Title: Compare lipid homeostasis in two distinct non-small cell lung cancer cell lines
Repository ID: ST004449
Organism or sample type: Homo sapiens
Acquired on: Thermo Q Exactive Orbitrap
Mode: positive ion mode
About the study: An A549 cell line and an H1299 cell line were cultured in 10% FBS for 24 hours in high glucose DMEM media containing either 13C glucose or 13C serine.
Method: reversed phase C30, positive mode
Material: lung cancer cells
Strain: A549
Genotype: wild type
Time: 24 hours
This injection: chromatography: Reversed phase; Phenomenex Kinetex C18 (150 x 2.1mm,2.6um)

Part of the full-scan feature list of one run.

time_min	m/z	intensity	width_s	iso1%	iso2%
28.54	941.8557	3.2e5	20	-	-
28.54	816.7182	2.6e5	72	-	-
28.55	467.2621	2.8e5	47	-	-
28.57	388.3782	5.4e5	278	-	-
28.57	724.7299	2.5e5	24	-	-
28.58	232.0965	2.1e5	28	-	-
28.58	651.6405	2.0e5	47	-	-
28.60	436.2692	2.0e5	24	-	-
28.62	371.1008	1.9e5	8	-	-
28.64	356.2276	2.7e5	24	-	-
28.64	732.5464	2.3e5	20	-	-
28.64	674.5056	2.1e5	25	-	-
28.65	635.4889	2.7e5	19	-	-
28.65	554.3480	2.4e5	130	-	-
28.65	851.6221	2.0e5	14	-	-
28.67	606.9690	1.9e5	19	-	-
28.68	791.7351	2.1e5	20	-	-
28.68	415.3318	1.8e5	30	-	-
28.71	315.2527	2.1e5	11	-	-
28.71	539.3120	1.9e5	29	-	-
28.71	490.3845	1.9e5	23	-	-
28.71	444.2801	1.8e5	42	-	-
28.74	625.5890	9.8e5	726	-	-
28.74	577.4475	2.8e5	25	-	-
28.74	716.6922	2.6e5	27	-	-
28.74	847.6553	2.4e5	11	-	-
28.74	1025.9964	2.2e5	5	91	92
28.74	919.8803	2.1e5	43	-	-
28.75	259.1901	2.1e5	149	-	-
28.75	755.7422	1.9e5	13	-	-
28.75	735.6714	1.9e5	10	-	-
28.75	799.7381	1.8e5	19	-	-
28.76	372.3187	3.0e5	63	-	-
28.76	1036.0332	2.4e5	5	-	-
28.76	442.3008	2.2e5	37	-	-
28.76	1032.0156	1.9e5	3	-	-
28.78	272.1854	3.2e5	7	-	-
28.78	1022.9856	2.0e5	6	-	-
28.78	690.6415	1.9e5	20	-	-
28.79	531.4080	3.3e5	54	-	-
28.79	479.3923	2.0e5	13	-	-
28.81	786.7444	2.9e5	76	-	-
28.81	679.6699	2.5e5	19	-	-
28.81	404.2446	2.0e5	5	-	-
28.82	519.4055	3.0e5	10	-	-
28.82	816.7184	2.7e5	10	-	-
28.84	770.7157	2.2e5	30	-	-
28.84	697.5875	2.1e5	32	-	-
28.85	651.6668	2.3e5	58	-	-
28.85	773.6916	2.3e5	50	-	-
28.85	712.6421	2.0e5	28	-	-
28.85	831.7729	2.0e5	11	-	-
28.85	688.6049	1.9e5	31	-	-
28.86	699.6402	7.9e5	225	-	-
28.86	797.7236	3.0e5	64	-	-
28.88	283.1749	1.9e5	16	-	-
28.89	421.2007	4.5e5	24	30	-
28.89	791.7346	2.5e5	20	-	-
28.89	1057.9679	2.4e5	28	-	-
28.89	577.9492	2.2e5	32	-	-
28.91	921.7003	3.8e5	59	-	-
28.91	664.5099	2.4e5	8	-	-
28.92	730.5700	4.2e5	10	-	-
28.92	1000.8735	3.0e5	25	-	-
28.92	239.1487	2.2e5	156	-	-
28.92	755.7418	1.9e5	14	-	-
28.93	847.6542	2.2e5	26	-	-
28.93	404.2443	1.9e5	7	-	-
28.93	483.2715	1.9e5	76	-	-
28.95	998.9228	2.6e5	11	-	-
28.95	437.3454	2.2e5	35	-	-
28.96	255.2429	1.2e6	852	-	-
28.98	456.2379	5.1e5	147	-	-
28.98	554.3478	2.6e5	40	-	-
28.98	430.3888	1.9e5	44	-	-
28.98	444.2800	1.9e5	13	-	-
28.98	635.9902	1.8e5	5	-	-
28.98	443.1830	1.8e5	22	-	-
28.99	297.2421	2.3e5	10	-	-
29.01	330.1625	2.0e5	41	-	-
29.02	777.7198	2.3e5	41	-	-
29.02	490.3841	2.2e5	9	-	-
29.03	763.7040	3.0e5	48	-	-
29.03	851.6203	2.3e5	6	-	-
29.03	424.2116	2.1e5	75	-	-
29.05	966.9156	3.0e5	73	-	-
29.05	1246.1625	1.9e5	13	-	-
29.06	962.7356	2.3e5	57	-	-
29.06	695.6940	2.2e5	31	-	-
29.08	282.2788	7.6e5	542	26	-
29.08	781.6924	3.0e5	148	-	-
29.09	577.9493	1.9e5	21	-	-
29.09	539.3118	1.9e5	23	-	-
29.09	664.5110	1.9e5	19	-	-
29.10	371.3153	1.1e6	497	-	-
29.10	773.6913	2.0e5	28	-	-
29.12	404.2440	2.4e5	8	-	-
29.12	674.5916	2.1e5	33	-	-
29.15	529.2575	2.0e5	9	-	-
29.15	690.6413	1.8e5	11	-	-
29.18	876.6829	4.1e5	7	-	-
29.18	217.0179	4.0e5	23	-	-
29.18	730.5721	3.9e5	13	-	-
29.18	284.2945	3.3e5	32	-	-
29.19	725.7321	1.9e5	8	-	-
29.20	640.5850	6.7e5	23	-	-
29.20	565.5375	2.7e5	23	-	-
29.22	720.6234	2.1e5	14	-	-
29.23	688.6629	3.8e5	14	-	-
29.25	645.6276	6.6e5	9	-	-
29.25	548.4265	3.0e5	38	-	-
29.25	269.2108	1.8e5	14	-	-
29.26	1016.9245	2.0e5	11	-	-
29.27	1268.1383	4.9e5	119	-	-
29.27	776.6855	2.4e5	19	-	-
29.29	606.9698	2.2e5	22	-	-
29.29	739.7459	1.9e5	18	-	-
29.30	371.2044	6.3e5	540	-	-
29.30	791.7354	2.7e5	9	-	-
29.30	710.5173	2.1e5	20	-	-
29.32	999.8701	4.2e5	30	-	-
29.32	859.6845	3.3e5	225	-	-
29.32	390.0678	1.8e5	9	-	-
29.33	665.4610	4.1e5	26	-	-
29.33	722.5271	2.9e5	36	-	-
29.33	905.6980	2.2e5	8	-	-
29.33	777.7199	2.2e5	69	-	-
29.33	421.2986	2.1e5	94	-	-
29.33	897.6537	2.0e5	12	-	-
29.34	401.3524	4.0e5	54	-	-
29.34	368.3885	3.3e5	28	-	-
29.34	1251.1399	3.0e5	89	-	-
29.34	386.1960	2.8e5	27	-	-
29.34	613.5669	2.2e5	15	-	-
29.34	551.2406	2.2e5	73	-	-
29.34	938.6971	1.9e5	13	-	-
29.34	735.6707	1.8e5	3	-	-
29.36	996.9141	3.1e5	37	-	-
29.36	755.7425	2.5e5	36	-	-
29.36	404.2440	2.2e5	7	-	-
29.36	388.2197	1.9e5	32	-	-
29.37	386.3417	4.7e5	40	-	-
29.37	465.4044	1.9e5	10	-	-
29.39	269.2585	2.2e5	21	-	-
29.39	690.6413	2.0e5	41	-	-
29.40	815.7799	2.9e5	14	-	-
29.40	673.5288	2.2e5	28	-	-
29.40	1057.9687	2.2e5	10	-	-
29.41	715.6337	2.7e5	14	-	-
29.43	659.6275	4.0e5	27	-	-
29.43	1044.9544	2.9e5	43	-	-
29.43	813.7169	2.5e5	20	-	-
29.43	801.7261	2.4e5	26	-	-
29.43	1246.1618	2.3e5	15	-	-
29.43	674.5913	2.2e5	15	-	-
29.44	709.6809	1.2e6	778	-	-
29.44	671.6364	1.0e6	371	-	-
29.44	680.6390	6.1e5	13	-	-
29.44	730.5711	5.3e5	13	-	-
29.44	696.6478	2.4e5	20	-	-
29.44	802.7025	2.0e5	27	-	-
29.44	588.5558	1.9e5	6	-	-
29.46	734.6673	8.2e5	627	-	-
29.46	577.4474	3.5e5	14	-	-
29.46	816.7188	3.5e5	7	-	-
29.46	370.3509	2.5e5	47	-	-
29.46	712.6422	2.1e5	21	-	-
29.46	422.2043	1.9e5	6	-	-
29.47	367.2688	1.9e5	27	-	-
29.48	919.8804	2.3e5	25	-	-
29.50	798.6913	2.0e5	6	-	-
29.51	697.5881	2.6e5	47	-	-
29.53	231.0933	9.8e5	689	-	-
29.53	1247.1685	1.8e5	8	-	-
29.54	789.6122	3.3e5	36	-	-
29.54	443.1827	2.0e5	49	-	-
29.56	635.4890	3.5e5	14	-	-
29.56	341.3048	3.2e5	34	-	-
29.56	614.4475	3.1e5	6	-	-
29.56	724.7298	2.8e5	61	-	-
29.56	1312.1925	2.5e5	36	-	-
29.56	643.5781	2.2e5	31	-	-
29.56	365.3024	2.0e5	12	-	-
29.56	466.3799	1.9e5	10	-	-
29.57	668.6629	6.1e5	268	-	-
29.57	772.6928	3.2e5	65	-	-
29.57	440.3577	2.1e5	98	-	-
29.60	593.5689	2.1e5	37	-	-
29.61	694.6900	7.3e5	512	-	-
29.61	421.3217	3.4e5	24	-	-
29.61	1000.8740	2.7e5	30	-	-
29.63	728.7027	4.8e5	15	-	-
29.63	490.3843	2.4e5	10	-	-
29.63	553.5008	2.1e5	11	-	-
29.63	479.3922	2.0e5	96	-	-
29.64	715.6335	3.0e5	25	-	-
29.64	732.5464	2.2e5	55	-	-
29.64	658.4729	1.9e5	7	-	-
29.64	555.2520	1.9e5	7	-	-
29.64	613.5672	1.9e5	21	-	-
